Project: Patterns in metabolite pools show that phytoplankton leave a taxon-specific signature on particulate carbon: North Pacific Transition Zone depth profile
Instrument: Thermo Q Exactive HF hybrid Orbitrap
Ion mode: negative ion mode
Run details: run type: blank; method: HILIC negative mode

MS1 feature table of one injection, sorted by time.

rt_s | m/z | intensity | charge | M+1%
652 | 427.655 | 4.9e4 | - | -
652 | 782.343 | 4.7e4 | - | -
652 | 196.973 | 4.6e4 | - | -
652 | 553.327 | 4.4e4 | - | -
652 | 841.003 | 4.3e4 | - | -
652 | 767.336 | 4.2e4 | - | -
652 | 572.991 | 4.0e4 | - | -
652 | 642.331 | 3.9e4 | - | -
652 | 141.972 | 3.5e4 | - | -
652 | 641.000 | 3.4e4 | - | -
652 | 409.321 | 3.1e4 | - | -
652 | 515.328 | 3.0e4 | - | -
652 | 481.989 | 2.9e4 | - | -
652 | 445.988 | 2.9e4 | - | -
652 | 804.002 | 2.8e4 | - | -
652 | 837.673 | 2.7e4 | - | -
652 | 838.505 | 2.7e4 | - | -
652 | 640.335 | 2.4e4 | - | -
652 | 679.994 | 2.0e4 | - | -
652 | 512.997 | 2.0e4 | - | -
652 | 489.991 | 1.9e4 | - | -
652 | 70.934 | 1.8e4 | - | -
653 | 84.990 | 1.1e5 | - | -
653 | 729.005 | 4.5e4 | - | -
654 | 68.995 | 7.3e4 | - | -
654 | 126.935 | 9.0e4 | - | -
655 | 286.913 | 3.8e5 | - | -
655 | 232.925 | 3.1e5 | - | -
655 | 279.076 | 2.8e5 | - | -
655 | 196.065 | 2.8e5 | - | -
655 | 148.863 | 2.6e5 | - | -
655 | 126.903 | 2.4e5 | - | -
655 | 129.018 | 2.4e5 | - | -
655 | 128.891 | 2.3e5 | - | -
655 | 199.020 | 2.2e5 | - | -
655 | 130.888 | 1.9e5 | - | -
655 | 145.051 | 1.8e5 | - | -
655 | 128.900 | 1.7e5 | - | -
655 | 138.859 | 1.7e5 | - | -
655 | 167.013 | 1.6e5 | - | -
655 | 288.910 | 1.6e5 | - | -
655 | 118.050 | 1.5e5 | - | -
655 | 131.035 | 1.3e5 | - | -
655 | 92.024 | 1.2e5 | - | -
655 | 149.071 | 1.2e5 | - | -
655 | 301.141 | 8.0e4 | - | -
655 | 130.040 | 7.6e4 | - | -
655 | 201.017 | 7.3e4 | - | -
656 | 60.870 | 3.5e5 | - | -
656 | 162.842 | 3.5e5 | - | -
656 | 165.040 | 3.3e5 | - | -
656 | 191.019 | 2.6e5 | - | -
656 | 100.970 | 2.2e5 | - | -
656 | 199.805 | 1.9e5 | - | -
656 | 211.931 | 1.3e5 | - | -
656 | 160.841 | 1.3e5 | - | -
656 | 273.121 | 1.2e5 | - | -
656 | 259.014 | 1.1e5 | - | -
656 | 162.838 | 9.8e4 | - | -
656 | 247.060 | 9.4e4 | - | -
656 | 178.843 | 6.9e4 | - | -
657 | 209.934 | 2.4e5 | - | -
657 | 197.808 | 2.3e5 | - | -
657 | 108.936 | 1.7e5 | - | -
657 | 254.882 | 1.7e5 | - | -
657 | 61.017 | 1.7e5 | - | -
657 | 195.811 | 1.5e5 | - | -
657 | 60.978 | 1.4e5 | - | -
657 | 82.953 | 1.3e5 | - | -
657 | 417.181 | 1.1e5 | - | -
657 | 212.928 | 9.6e4 | - | -
657 | 128.932 | 6.5e4 | - | -
657 | 96.723 | 6.4e4 | - | -
658 | 115.039 | 3.2e5 | - | -
658 | 76.969 | 2.2e5 | - | -
658 | 301.058 | 1.1e5 | - | -
658 | 118.040 | 9.8e4 | - | -
658 | 176.843 | 9.6e4 | - | -
658 | 114.019 | 6.7e4 | - | -
659 | 170.996 | 2.5e5 | - | -
659 | 172.957 | 2.1e5 | - | -
659 | 74.961 | 1.8e5 | - | -
659 | 95.979 | 1.6e5 | - | -
659 | 227.543 | 1.4e5 | - | -
659 | 143.034 | 1.0e5 | - | -
659 | 154.947 | 9.3e4 | - | -
659 | 161.045 | 8.1e4 | - | -
660 | 61.036 | 2.1e5 | - | -
660 | 116.906 | 1.4e5 | - | -
660 | 143.071 | 8.9e4 | - | -
660 | 184.061 | 6.9e4 | - | -
661 | 91.029 | 1.7e5 | - | -
661 | 123.055 | 1.3e5 | - | -
661 | 88.039 | 1.2e5 | - | -
661 | 171.067 | 1.2e5 | - | -
661 | 98.024 | 1.1e5 | - | -
661 | 133.051 | 1.0e5 | - | -
661 | 120.056 | 1.0e5 | - | -
661 | 159.067 | 7.4e4 | - | -
661 | 100.960 | 7.2e4 | - | -
662 | 176.817 | 2.1e5 | - | -
662 | 138.019 | 1.1e5 | - | -
663 | 178.815 | 2.9e5 | - | -
663 | 91.058 | 1.9e5 | - | -
663 | 154.062 | 1.8e5 | - | -
663 | 180.813 | 1.7e5 | - | -
663 | 61.009 | 1.5e5 | - | -
663 | 195.051 | 2.7e5 | - | -
663 | 222.791 | 9.0e4 | - | -
663 | 273.121 | 6.9e4 | - | -
664 | 227.547 | 1.8e5 | - | -
664 | 284.268 | 1.2e5 | - | -
664 | 80.974 | 1.1e5 | - | -
665 | 61.027 | 2.3e5 | - | -
665 | 142.916 | 1.5e5 | - | -
665 | 404.560 | 1.4e5 | - | -
665 | 140.071 | 1.2e5 | - | -
665 | 185.045 | 1.1e5 | - | -
665 | 229.002 | 1.0e5 | - | -
667 | 60.948 | 2.3e5 | - | -
667 | 118.903 | 1.4e5 | - | -
667 | 143.071 | 1.1e5 | - | -
667 | 237.125 | 1.1e5 | - | -
668 | 292.073 | 3.0e5 | - | -
668 | 181.966 | 1.8e5 | - | -
668 | 271.005 | 1.2e5 | - | -
669 | 318.097 | 4.0e5 | - | -
669 | 335.096 | 1.6e5 | - | -
669 | 126.002 | 1.4e5 | - | -
669 | 148.051 | 1.4e5 | - | -
669 | 117.018 | 9.8e4 | - | -
670 | 171.006 | 2.4e5 | - | -
670 | 171.138 | 1.1e5 | - | -
670 | 173.828 | 9.9e4 | - | -
671 | 242.080 | 2.3e5 | - | -
671 | 178.037 | 2.3e5 | - | -
671 | 79.956 | 1.5e5 | - | -
671 | 64.000 | 1.2e5 | - | -
671 | 215.056 | 7.0e4 | - | -
672 | 101.035 | 1.1e5 | - | -
673 | 143.034 | 7.9e4 | - | -
674 | 83.024 | 4.7e5 | - | -
674 | 61.004 | 1.4e5 | - | -
674 | 168.050 | 1.3e5 | - | -
674 | 330.062 | 9.9e4 | - | -
676 | 134.894 | 4.5e5 | - | -
676 | 61.010 | 1.6e5 | - | -
678 | 171.831 | 4.1e5 | - | -
678 | 156.942 | 1.2e5 | - | -
678 | 135.944 | 1.1e5 | - | -
678 | 143.071 | 9.8e4 | - | -
679 | 116.934 | 4.0e5 | - | -
679 | 80.011 | 1.1e5 | - | -
679 | 98.024 | 1.0e5 | - | -
681 | 283.265 | 4.5e5 | - | -
681 | 224.013 | 1.7e5 | - | -
681 | 85.028 | 1.1e5 | - | -
681 | 138.019 | 9.5e4 | - | -
681 | 128.034 | 8.9e4 | - | -
683 | 123.055 | 8.2e4 | - | -
685 | 61.027 | 3.0e5 | - | -
685 | 211.038 | 1.6e5 | - | -
685 | 185.045 | 1.0e5 | - | -
687 | 145.013 | 1.3e5 | - | -
688 | 321.050 | 2.0e5 | - | -
688 | 60.975 | 1.6e5 | - | -
688 | 284.268 | 9.4e4 | - | -
688 | 101.023 | 3.7e5 | - | -
688 | 61.036 | 2.5e5 | - | -
689 | 193.017 | 1.7e5 | - | -
689 | 100.970 | 1.1e5 | - | -
690 | 161.045 | 1.1e5 | - | -
690 | 187.061 | 9.6e4 | - | -
690 | 163.062 | 9.5e4 | - | -
690 | 124.051 | 7.6e4 | - | -
691 | 159.066 | 1.5e5 | - | -
691 | 237.125 | 1.1e5 | - | -
691 | 203.020 | 9.1e4 | - | -
691 | 189.077 | 6.6e4 | - | -
692 | 61.027 | 2.8e5 | - | -
692 | 127.050 | 1.1e5 | - | -
693 | 167.043 | 1.1e5 | - | -
693 | 138.019 | 9.3e4 | - | -
693 | 172.957 | 9.0e4 | - | -
694 | 60.957 | 2.2e5 | - | -
694 | 131.036 | 1.2e5 | - | -
694 | 95.979 | 1.2e5 | - | -
695 | 195.051 | 2.7e5 | - | -
696 | 71.013 | 1.7e5 | - | -
696 | 117.018 | 1.2e5 | - | -
696 | 216.830 | 1.1e5 | - | -
698 | 132.056 | 4.1e5 | - | -
698 | 134.035 | 1.4e5 | - | -
698 | 72.992 | 1.4e5 | - | -
698 | 123.055 | 1.3e5 | - | -
699 | 60.957 | 3.0e5 | - | -
699 | 131.045 | 1.6e5 | - | -
699 | 161.045 | 1.0e5 | - | -
700 | 341.109 | 4.8e5 | - | -
700 | 280.104 | 3.4e5 | - | -
700 | 379.083 | 2.0e5 | - | -
700 | 621.229 | 1.1e5 | - | -
700 | 112.998 | 8.0e4 | - | -
700 | 61.027 | 2.7e5 | - | -
700 | 352.147 | 2.4e5 | - | -
700 | 388.123 | 2.0e5 | - | -
700 | 375.132 | 1.7e5 | - | -
701 | 433.076 | 1.2e5 | - | -
701 | 213.073 | 9.6e4 | - | -
701 | 143.034 | 7.7e4 | - | -
702 | 353.097 | 2.0e5 | - | -
702 | 166.029 | 1.7e5 | - | -
703 | 269.115 | 1.1e5 | - | -
703 | 144.975 | 1.0e5 | - | -
704 | 88.003 | 1.4e5 | - | -
704 | 165.040 | 9.7e4 | - | -
705 | 287.125 | 4.6e5 | - | -
705 | 255.028 | 1.3e5 | - | -
705 | 92.927 | 1.2e5 | - | -
705 | 243.135 | 1.0e5 | - | -
706 | 127.896 | 3.2e5 | - | -
706 | 187.024 | 2.6e5 | - | -
706 | 60.977 | 1.5e5 | - | -
706 | 124.051 | 1.1e5 | - | -
706 | 256.237 | 1.1e5 | - | -
706 | 126.935 | 7.0e4 | - | -
707 | 227.543 | 1.9e5 | - | -
707 | 169.014 | 1.4e5 | - | -
707 | 284.268 | 1.0e5 | - | -
707 | 173.046 | 7.5e4 | - | -
708 | 74.961 | 1.6e5 | - | -
708 | 139.003 | 1.5e5 | - | -
708 | 300.976 | 1.2e5 | - | -
708 | 91.039 | 8.6e4 | - | -
709 | 111.008 | 1.4e5 | - | -
709 | 227.546 | 1.9e5 | - | -
709 | 298.978 | 1.4e5 | - | -
709 | 98.024 | 1.2e5 | - | -
709 | 135.944 | 1.1e5 | - | -
710 | 107.024 | 1.8e5 | - | -
710 | 136.051 | 1.7e5 | - | -
710 | 122.035 | 1.3e5 | - | -
710 | 143.071 | 9.5e4 | - | -
710 | 161.045 | 9.2e4 | - | -
711 | 101.023 | 2.9e5 | - | -
711 | 138.019 | 1.2e5 | - | -
711 | 151.039 | 8.6e4 | - | -
712 | 82.029 | 1.9e5 | - | -
712 | 92.024 | 1.9e5 | - | -
712 | 82.040 | 1.5e5 | - | -
712 | 162.960 | 1.4e5 | - | -
713 | 145.051 | 4.1e5 | - | -
713 | 91.029 | 3.3e5 | - | -
713 | 61.027 | 2.8e5 | - | -
713 | 120.056 | 2.4e5 | - | -
713 | 118.040 | 1.9e5 | - | -
714 | 60.974 | 1.8e5 | - | -
714 | 222.915 | 1.5e5 | - | -
715 | 350.868 | 1.9e5 | - | -
715 | 104.034 | 1.6e5 | - | -
715 | 170.996 | 1.3e5 | - | -
717 | 61.009 | 1.7e5 | - | -
717 | 116.906 | 1.3e5 | - | -
719 | 195.051 | 2.5e5 | - | -
719 | 145.051 | 2.2e5 | - | -
719 | 350.045 | 8.9e4 | - | -
719 | 172.957 | 8.4e4 | - | -
720 | 346.056 | 4.6e5 | - | -
720 | 74.024 | 1.5e5 | - | -
720 | 148.051 | 1.4e5 | - | -
720 | 168.050 | 1.3e5 | - | -
720 | 120.056 | 1.2e5 | - | -
720 | 373.024 | 2.3e5 | - | -
720 | 61.036 | 2.2e5 | - | -
720 | 61.004 | 1.9e5 | - | -
720 | 213.073 | 1.1e5 | - | -
721 | 134.894 | 1.7e5 | - | -
721 | 118.040 | 1.2e5 | - | -
721 | 256.237 | 1.2e5 | - | -
721 | 88.003 | 1.1e5 | - | -
721 | 138.019 | 1.0e5 | - | -
723 | 116.934 | 4.1e5 | - | -
724 | 180.926 | 8.9e4 | - | -
725 | 206.047 | 1.5e5 | - | -
725 | 117.018 | 1.4e5 | - | -
726 | 174.889 | 1.9e5 | - | -
727 | 156.942 | 1.9e5 | - | -
727 | 224.013 | 1.2e5 | - | -
727 | 98.024 | 1.0e5 | - | -
728 | 214.048 | 4.3e5 | - | -
730 | 76.969 | 1.1e5 | - | -
730 | 229.048 | 9.8e4 | - | -
731 | 61.018 | 3.7e5 | - | -
731 | 61.009 | 1.8e5 | - | -
731 | 193.071 | 1.5e5 | - | -
731 | 167.057 | 1.5e5 | - | -
731 | 85.028 | 1.2e5 | - | -
732 | 60.957 | 3.1e5 | - | -
733 | 123.056 | 1.1e5 | - | -
733 | 80.011 | 1.0e5 | - | -
733 | 225.987 | 9.8e4 | - | -
734 | 132.056 | 3.5e5 | - | -
734 | 157.051 | 1.7e5 | - | -
734 | 164.071 | 9.6e4 | - | -
736 | 116.906 | 7.9e4 | - | -
736 | 195.051 | 7.9e4 | - | -
737 | 91.021 | 3.0e5 | - | -
738 | 61.027 | 3.5e5 | - | -
738 | 161.045 | 1.3e5 | - | -
738 | 208.020 | 1.2e5 | - | -
738 | 241.996 | 1.0e5 | - | -
739 | 188.056 | 2.1e5 | - | -
740 | 116.934 | 4.5e5 | - | -
740 | 60.957 | 2.9e5 | - | -
740 | 204.004 | 1.8e5 | - | -
741 | 337.064 | 3.1e5 | - | -
741 | 357.134 | 2.7e5 | - | -
741 | 135.029 | 1.4e5 | - | -
741 | 359.046 | 1.1e5 | - | -
742 | 61.998 | 1.9e5 | - | -
742 | 202.003 | 1.6e5 | - | -
742 | 331.047 | 1.5e5 | - | -
742 | 353.028 | 1.4e5 | - | -
743 | 124.051 | 7.6e4 | - | -
744 | 500.203 | 2.0e5 | - | -
744 | 222.791 | 9.4e4 | - | -
745 | 243.000 | 2.4e5 | - | -
745 | 88.003 | 1.3e5 | - | -
746 | 61.027 | 3.1e5 | - | -
746 | 96.959 | 2.4e5 | - | -
746 | 99.969 | 1.6e5 | - | -
746 | 165.040 | 7.2e4 | - | -
747 | 60.870 | 4.7e5 | - | -
747 | 60.975 | 1.7e5 | - | -
749 | 107.035 | 4.3e5 | - | -
749 | 83.024 | 4.2e5 | - | -
749 | 92.024 | 2.6e5 | - | -
749 | 61.009 | 1.6e5 | - | -
749 | 435.074 | 1.1e5 | - | -
749 | 256.237 | 1.0e5 | - | -
749 | 339.038 | 9.6e4 | - | -
750 | 391.124 | 4.3e5 | - | -
750 | 341.110 | 2.8e5 | - | -
750 | 388.123 | 1.9e5 | - | -
750 | 433.076 | 1.4e5 | - | -
750 | 163.062 | 1.2e5 | - | -
751 | 352.147 | 3.0e5 | - | -
751 | 375.132 | 1.9e5 | - | -
751 | 121.051 | 8.4e4 | - | -
752 | 377.086 | 1.3e5 | - | -
752 | 143.071 | 1.1e5 | - | -
755 | 88.003 | 1.0e5 | - | -
756 | 88.039 | 2.2e5 | - | -
756 | 225.796 | 2.1e5 | - | -
757 | 154.011 | 2.1e5 | - | -
757 | 350.868 | 1.4e5 | - | -
758 | 138.019 | 1.3e5 | - | -
759 | 101.023 | 3.9e5 | - | -
759 | 131.034 | 1.7e5 | - | -
759 | 429.126 | 1.1e5 | - | -
760 | 60.980 | 2.1e5 | - | -
760 | 129.091 | 1.8e5 | - | -
760 | 143.034 | 7.3e4 | - | -
760 | 108.936 | 8.8e4 | - | -
762 | 60.947 | 3.2e5 | - | -
762 | 61.036 | 3.0e5 | - | -
762 | 167.836 | 2.9e5 | - | -
762 | 415.147 | 1.3e5 | - | -
762 | 168.050 | 1.0e5 | - | -
762 | 95.979 | 7.9e4 | - | -
763 | 60.974 | 1.8e5 | - | -
764 | 171.067 | 1.5e5 | - | -
765 | 92.024 | 1.4e5 | - | -
765 | 161.045 | 1.3e5 | - | -
765 | 135.029 | 9.5e4 | - | -
765 | 116.906 | 7.1e4 | - | -
766 | 306.050 | 1.7e5 | - | -
767 | 176.817 | 1.6e5 | - | -
768 | 91.029 | 2.6e5 | - | -
768 | 148.051 | 1.6e5 | - | -
768 | 136.051 | 1.1e5 | - | -
770 | 74.961 | 1.5e5 | - | -
771 | 82.029 | 1.4e5 | - | -
771 | 213.073 | 1.1e5 | - | -
771 | 144.975 | 1.1e5 | - | -
772 | 61.018 | 3.4e5 | - | -
772 | 80.011 | 1.2e5 | - | -
772 | 170.996 | 1.1e5 | - | -
774 | 221.801 | 2.5e5 | - | -
774 | 171.831 | 2.4e5 | - | -
774 | 350.868 | 1.4e5 | - | -
775 | 171.006 | 2.2e5 | - | -
776 | 60.957 | 2.9e5 | - | -
776 | 98.024 | 1.2e5 | - | -
776 | 95.024 | 9.3e4 | - | -
776 | 169.833 | 4.5e5 | - | -
776 | 61.027 | 3.4e5 | - | -
777 | 132.056 | 3.9e5 | - | -
777 | 61.998 | 2.0e5 | - | -
777 | 180.812 | 9.9e4 | - | -
